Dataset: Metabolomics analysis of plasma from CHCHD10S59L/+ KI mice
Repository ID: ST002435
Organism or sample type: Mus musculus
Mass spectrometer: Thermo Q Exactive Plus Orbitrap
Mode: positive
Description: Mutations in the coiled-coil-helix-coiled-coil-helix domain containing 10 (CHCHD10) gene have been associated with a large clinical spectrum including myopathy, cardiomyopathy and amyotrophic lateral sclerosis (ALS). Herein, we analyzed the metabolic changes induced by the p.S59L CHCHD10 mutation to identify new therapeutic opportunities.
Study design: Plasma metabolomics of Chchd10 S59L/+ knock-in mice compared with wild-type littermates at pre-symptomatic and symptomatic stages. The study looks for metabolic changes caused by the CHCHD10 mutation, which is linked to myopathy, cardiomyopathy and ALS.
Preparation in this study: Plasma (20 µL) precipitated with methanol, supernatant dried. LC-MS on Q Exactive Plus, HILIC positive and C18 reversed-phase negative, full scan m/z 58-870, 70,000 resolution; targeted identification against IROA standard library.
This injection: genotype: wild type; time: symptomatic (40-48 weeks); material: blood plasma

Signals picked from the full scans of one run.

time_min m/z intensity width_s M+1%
9.67 157.097 6.4e5 5 -
9.67 431.186 5.7e5 3 -
9.67 152.036 2.7e6 6 -
9.67 106.087 1.5e6 7 -
9.67 123.041 1.2e6 6 -
9.67 242.000 1.0e6 5 25
9.67 806.469 9.2e5 3 -
9.67 82.015 7.2e5 6 -
9.68 169.046 2.6e6 6 15
9.68 588.316 8.0e5 4 -
9.68 192.062 1.4e6 6 -
9.69 101.072 1.4e6 2 -
9.69 590.333 9.1e5 4 48
9.69 58.066 8.4e5 2 -
9.69 564.316 7.5e5 5 45
9.69 654.431 1.9e6 5 -
9.72 156.102 8.1e5 6 -
9.72 532.334 6.7e5 3 54
9.72 520.835 6.5e5 2 -
9.72 216.052 6.5e5 5 -
9.72 533.340 5.4e5 2 -
9.72 287.111 3.6e6 4 12
9.72 560.313 1.8e6 4 34
9.72 149.081 1.4e6 2 -
9.72 220.093 1.2e6 7 -
9.72 332.694 9.7e5 3 38
9.72 345.702 8.1e5 3 -
9.72 262.166 7.9e5 5 -
9.72 690.398 7.1e5 3 47
9.72 217.049 8.9e5 5 -
9.72 219.006 7.3e5 5 -
9.73 90.056 2.5e6 4 -
9.73 507.326 6.7e5 4 63
9.73 117.066 9.2e5 5 -
9.73 525.364 5.7e5 3 -
9.74 511.360 1.3e6 4 -
9.74 210.073 1.1e6 7 -
9.74 216.087 6.5e5 9 -
9.75 483.155 7.5e5 4 -
9.75 106.087 1.7e6 3 -
9.75 337.098 1.5e6 9 -
9.76 314.124 9.6e5 6 -
9.76 147.123 1.3e6 5 -
9.76 461.185 1.4e6 6 37
9.77 61.041 9.2e5 8 -
9.77 413.093 5.9e5 8 -
9.77 276.120 5.6e5 5 -
9.77 317.113 1.5e6 7 -
9.77 149.083 7.3e5 5 -
9.77 274.091 7.3e5 6 -
9.77 322.123 5.6e5 3 -
9.78 102.056 2.8e6 7 -
9.78 80.050 8.0e5 4 -
9.79 346.058 6.4e5 5 -
9.79 316.224 1.8e6 6 -
9.79 186.106 9.0e5 7 -
9.80 102.075 1.1e6 5 -
9.80 129.066 8.2e5 4 -
9.80 112.040 7.0e5 6 -
9.80 132.057 5.1e5 7 -
9.81 131.047 1.6e6 6 -
9.81 502.330 1.2e6 4 -
9.81 688.380 9.8e5 4 57
9.82 544.329 9.2e5 2 -
9.82 147.125 6.7e5 3 -
9.82 344.694 5.9e5 5 -
9.82 560.298 5.6e5 4 -
9.82 252.078 5.2e5 6 -
9.82 147.095 2.5e6 2 -
9.82 130.066 1.8e6 3 -
9.82 531.326 7.2e5 3 74
9.83 152.032 3.1e6 8 -
9.83 191.041 2.2e6 3 -
9.83 148.061 9.2e5 6 -
9.83 72.082 7.1e5 9 -
9.83 523.348 1.8e6 4 -
9.83 508.342 1.4e6 5 -
9.83 232.155 8.5e5 1 -
9.84 132.102 3.4e6 5 10
9.84 519.827 1.2e6 3 -
9.84 293.092 9.5e5 4 -
9.84 566.311 5.4e5 7 -
9.84 778.994 5.1e5 4 -
9.84 478.329 1.2e6 4 -
9.84 125.000 7.7e5 7 -
9.84 766.994 9.2e5 2 87
9.84 496.052 6.9e5 5 -
9.85 686.375 5.4e5 2 -
9.85 184.074 3.2e6 9 -
9.85 664.380 1.7e6 4 49
9.85 332.694 1.4e6 4 46
9.85 142.062 6.2e5 13 -
9.86 754.994 1.3e6 3 111
9.86 289.178 6.4e5 3 -
9.86 496.638 5.8e5 5 -
9.86 507.325 3.5e6 4 75
9.86 564.316 1.2e6 3 49
9.87 153.033 1.3e6 4 -
9.87 591.351 6.8e5 4 96
9.88 318.192 8.7e5 7 -
9.88 479.333 5.2e5 5 -
9.88 192.062 9.5e5 8 12
9.89 106.087 1.4e6 8 -
9.90 532.281 5.2e5 2 -
9.90 279.171 1.1e6 5 -
9.90 285.156 8.2e5 7 -
9.91 200.092 1.7e6 5 -
9.91 497.160 1.3e6 7 -
9.91 154.059 1.6e6 2 -
9.91 136.049 1.3e6 1 -
9.91 70.066 1.2e6 3 -
9.91 170.033 8.2e5 2 -
9.91 263.147 6.5e5 2 -
9.92 133.080 2.9e6 2 -
9.93 146.118 3.3e6 3 -
9.93 218.139 9.0e5 3 11
9.93 223.989 8.2e5 2 -
9.93 133.074 7.6e5 2 -
9.93 85.029 7.4e5 4 -
9.93 319.151 1.4e6 1 -
9.93 516.308 1.4e6 5 26
9.93 189.124 5.8e5 5 -
9.94 159.113 2.9e6 5 8
9.94 659.338 1.1e6 5 27
9.94 309.093 9.3e5 4 12
9.94 582.305 8.3e5 5 27
9.94 338.206 6.3e5 4 -
9.94 510.394 6.3e5 4 28
9.94 276.120 1.5e6 4 9
9.94 152.071 8.3e5 2 -
9.95 72.082 8.4e5 9 -
9.95 241.049 5.5e5 4 -
9.96 482.326 2.3e6 5 27
9.96 252.108 1.4e6 7 -
9.96 141.066 1.2e6 4 -
9.96 584.336 1.1e6 5 -
9.96 345.226 8.5e5 3 -
9.96 334.187 8.3e5 4 18
9.96 246.109 5.4e5 4 -
9.97 98.985 1.7e6 6 -
9.97 103.040 1.3e6 1 -
9.97 221.097 8.0e5 4 -
9.98 508.377 1.1e6 5 -
9.98 146.118 3.0e6 4 -
9.98 88.040 1.9e6 7 -
9.98 127.039 1.3e6 6 -
9.98 243.027 1.2e6 7 -
9.98 218.139 9.0e5 2 -
9.98 116.035 8.9e5 6 -
9.98 74.024 7.7e5 7 -
9.98 148.061 6.0e5 2 -
9.99 212.075 8.7e5 6 -
9.99 60.082 8.7e5 2 -
9.99 162.060 2.8e6 4 -
9.99 225.016 1.2e6 6 -
10.00 303.192 9.1e5 5 -
10.00 85.029 1.0e6 3 -
10.01 162.157 1.1e6 3 -
10.01 176.165 2.4e6 8 -
10.01 162.070 1.1e6 5 -
10.01 283.020 1.0e6 2 -
10.01 109.029 6.0e5 5 -
10.02 190.082 7.3e5 5 -
10.02 103.095 7.2e5 4 -
10.02 114.067 3.7e6 3 -
10.02 85.029 2.0e6 2 -
10.02 139.988 9.6e5 1 -
10.02 170.118 8.6e5 9 -
10.02 161.846 8.0e5 6 -
10.02 261.038 7.2e5 8 -
10.03 207.006 1.1e6 2 -
10.03 163.137 1.2e6 6 -
10.04 325.188 7.7e5 5 -
10.04 120.102 5.7e5 5 -
10.04 60.081 2.2e6 6 -
10.04 162.382 1.3e6 6 -
10.05 484.325 8.5e5 3 -
10.05 111.010 6.2e5 5 -
10.05 200.069 7.3e5 2 -
10.06 302.209 5.4e5 3 -
10.06 284.054 5.2e5 9 -
10.06 174.077 6.9e5 4 -
10.06 740.798 5.9e5 3 -
10.07 152.039 5.6e5 3 -
10.08 85.029 1.5e6 3 -
10.08 194.118 1.1e6 14 -
10.08 73.089 5.1e5 2 -
10.08 440.298 1.2e6 4 -
10.08 303.192 6.3e5 4 -
10.09 112.076 1.4e6 6 -
10.09 116.107 1.1e6 6 -
10.09 118.121 3.4e6 2 -
10.09 88.040 1.1e6 4 -
10.09 560.337 7.7e5 6 -
10.09 299.161 2.2e6 4 -
10.09 162.056 2.2e6 4 -
10.09 468.310 2.0e6 5 -
10.09 162.276 7.7e5 2 -
10.10 118.051 2.2e6 1 -
10.10 316.137 8.2e5 7 -
10.10 166.086 5.4e5 2 -
10.10 396.272 1.9e6 3 -
10.11 60.081 9.9e5 2 -
10.11 118.054 1.9e6 2 -
10.11 740.773 6.7e5 2 -
10.12 175.108 3.2e6 7 -
10.13 491.306 1.7e6 4 -
10.13 301.174 1.5e6 5 -
10.13 321.203 6.5e5 3 -
10.13 280.188 5.9e5 1 -
10.13 237.170 1.0e6 4 -
10.13 59.074 3.0e6 3 -
10.13 119.077 9.6e5 5 -
10.14 276.201 1.9e6 4 -
10.14 252.108 5.6e5 2 -
10.14 420.221 7.6e5 3 -
10.15 100.076 5.4e5 9 -
10.15 73.089 5.5e5 2 -
10.16 482.362 1.4e6 2 -
10.16 186.062 8.1e5 5 -
10.16 121.094 7.2e5 4 -
10.16 295.166 5.7e5 5 -
10.16 236.163 1.1e6 6 -
10.17 348.071 2.5e6 6 -
10.17 352.245 2.1e6 4 -
10.17 246.151 8.2e5 5 -
10.17 298.183 6.0e5 7 -
10.17 120.093 2.7e6 7 -
10.17 59.074 2.7e6 3 -
10.17 277.117 1.8e6 4 -
10.17 256.138 8.6e5 4 -
10.17 189.087 5.3e5 3 -
10.18 273.122 3.7e6 5 13
10.18 221.187 2.0e6 2 -
10.18 249.157 1.3e6 1 -
10.18 60.045 6.0e5 7 -
10.18 290.088 6.2e5 5 -
10.19 118.060 1.0e6 1 -
10.19 173.092 1.0e6 6 -
10.19 196.097 8.2e5 7 -
10.19 160.037 6.6e5 5 -
10.19 191.103 1.3e6 6 -
10.20 184.072 1.2e6 3 -
10.20 262.129 2.6e6 4 -
10.20 122.097 2.4e6 55 -
10.20 365.229 1.8e6 3 -
10.20 220.093 5.7e5 9 -
10.22 169.059 5.4e5 2 -
10.23 61.041 1.0e6 22 -
10.23 163.110 6.5e5 5 -
10.24 118.053 2.1e6 3 -
10.24 255.065 1.0e6 5 -
10.24 74.097 8.9e5 16 -
10.24 162.091 6.3e5 4 -
10.24 276.120 5.0e5 4 -
10.25 152.071 1.7e6 4 -
10.25 174.113 1.4e6 4 13
10.25 310.134 1.3e6 13 -
10.26 333.087 5.8e5 3 -
10.26 331.112 1.0e6 24 13
10.27 116.071 3.8e6 2 -
10.27 512.336 1.2e6 4 31
10.27 292.103 5.3e5 10 -
10.27 161.092 8.4e5 5 -
10.27 552.332 6.7e5 4 41
10.28 114.067 2.1e6 9 -
10.28 273.109 8.4e5 12 17
10.28 162.135 5.1e5 2 -
10.28 184.134 2.3e6 5 -
10.29 291.119 2.0e6 12 -
10.29 190.127 1.1e6 5 -
10.29 126.092 8.3e5 6 -
10.30 211.106 2.1e6 5 11
10.30 144.058 1.2e6 2 -
10.30 310.114 9.1e5 16 -
10.30 144.121 3.3e6 2 -
10.30 261.182 2.3e6 7 -
10.30 83.061 1.4e6 9 -
10.30 144.139 6.5e5 4 -
10.30 227.080 6.0e5 6 -
10.31 84.081 1.9e6 7 -
10.31 245.161 8.7e5 6 -
10.32 58.066 2.0e6 2 -
10.32 267.664 8.4e5 4 47
10.32 268.138 5.3e5 5 -
10.33 112.007 6.0e5 13 -
10.33 305.208 1.0e6 6 -
10.34 309.179 3.4e6 4 21
10.34 182.058 3.0e6 6 -
10.34 267.135 3.0e6 5 -
10.34 283.164 1.4e6 5 -
10.34 145.099 3.5e6 6 -
10.34 110.009 2.9e6 33 -
10.34 259.666 9.6e5 6 -
10.34 518.325 1.1e6 7 -
10.35 128.020 2.6e6 37 -
10.35 58.066 1.9e6 2 -
10.35 188.103 1.7e6 8 -
10.35 410.230 6.6e5 4 -
10.35 148.061 7.7e5 5 -
10.35 360.214 6.5e5 3 -
10.36 169.046 1.2e6 23 -
10.37 114.092 7.3e5 181 -
10.37 83.061 1.6e6 5 -
10.37 149.101 8.4e5 223 -
10.37 159.077 5.9e5 7 -
10.38 116.071 3.7e6 3 -
10.38 153.033 1.6e6 27 -
10.38 86.061 7.4e5 15 -
10.38 162.076 1.1e6 207 -
10.38 199.144 7.2e5 5 -
10.39 156.077 5.3e5 4 -
10.39 141.114 5.2e5 11 -
10.40 152.036 1.5e6 26 -
10.40 146.118 1.0e6 3 -
10.41 160.134 3.1e6 6 9
10.41 289.177 2.1e6 4 18
10.41 70.066 1.3e6 3 -
10.41 538.353 1.0e6 8 -
10.41 192.062 9.9e5 18 15
10.41 118.100 6.5e5 2 -
10.42 110.072 1.7e6 5 -
10.42 199.091 1.2e6 4 -
10.42 322.108 1.1e6 4 12
10.42 510.320 8.8e5 9 -
10.42 505.227 5.7e5 5 -
10.42 220.070 6.8e5 4 -
10.42 536.336 3.8e6 16 28
10.43 572.298 9.8e5 5 24
10.45 88.076 1.4e6 15 -
10.45 360.214 5.7e5 4 -
10.45 276.120 7.3e5 5 -
10.46 530.831 5.8e5 7 55
10.47 213.064 2.6e6 4 7
10.47 533.371 1.1e6 6 39
10.47 555.354 5.6e5 4 34
10.47 418.195 1.3e6 4 20
10.47 191.103 9.1e5 5 -
10.48 70.066 2.9e6 7 4
10.48 152.071 1.2e6 6 9
10.48 576.331 7.6e5 12 -
10.48 112.076 3.6e6 6 8
10.48 198.093 1.0e6 5 7
10.49 183.074 5.6e5 5 -
10.49 129.103 9.9e5 6 -
10.49 90.056 7.2e5 16 -
10.50 176.111 3.7e6 6 7
10.50 74.097 8.1e5 4 -
10.51 219.098 3.0e6 4 -
10.52 203.140 1.5e6 5 11
10.52 335.075 1.8e6 4 14
10.53 58.066 6.9e5 2 -
10.54 277.104 7.9e5 4 11
10.55 306.156 1.6e6 5 17
10.56 215.140 5.3e5 5 -
10.57 249.072 1.2e6 4 11
10.58 265.155 1.3e6 6 17
10.58 88.076 1.2e6 11 -
10.59 74.097 8.5e5 5 -
10.60 61.041 8.7e5 2 -
10.60 72.082 7.4e5 50 -
10.60 127.087 5.3e5 6 -
10.61 114.067 2.7e6 19 -
10.61 58.066 5.3e5 4 -
10.62 512.336 9.9e5 10 -
10.62 212.101 1.6e6 6 -
10.62 548.300 5.7e5 7 -
10.63 83.061 1.4e6 12 -
10.63 74.097 7.4e5 2 -
10.64 257.125 2.8e6 5 -
10.65 83.061 1.2e6 2 -
10.65 195.074 9.3e5 3 -
10.65 495.356 7.8e5 6 33
10.65 174.096 1.4e6 5 13
10.65 223.106 5.1e5 5 -
10.66 200.987 5.1e5 4 -
10.66 201.124 2.5e6 6 10
10.66 102.056 8.4e5 7 -
10.67 160.037 1.8e6 4 8
10.67 517.337 7.7e5 5 -
10.67 74.097 7.4e5 2 -
10.68 205.119 6.7e5 7 -
10.69 167.090 9.9e5 6 -
10.69 188.092 7.3e5 4 -
10.69 83.061 1.3e6 4 -
10.70 450.261 7.1e5 5 28
10.70 105.111 5.3e5 5 -
10.71 122.097 1.9e6 34 -
10.71 187.108 8.3e5 14 -
10.71 215.140 1.8e6 6 -
10.71 114.067 1.8e6 3 -
10.71 239.099 6.9e5 7 -
10.72 84.045 1.3e6 5 -
10.72 61.041 8.0e5 2 -
10.72 114.056 3.1e6 6 6
10.72 373.169 2.2e6 6 -
10.73 419.140 1.4e6 6 27
10.73 153.064 6.0e5 6 -
10.73 404.111 6.0e5 4 -
10.73 97.077 5.5e5 5 -
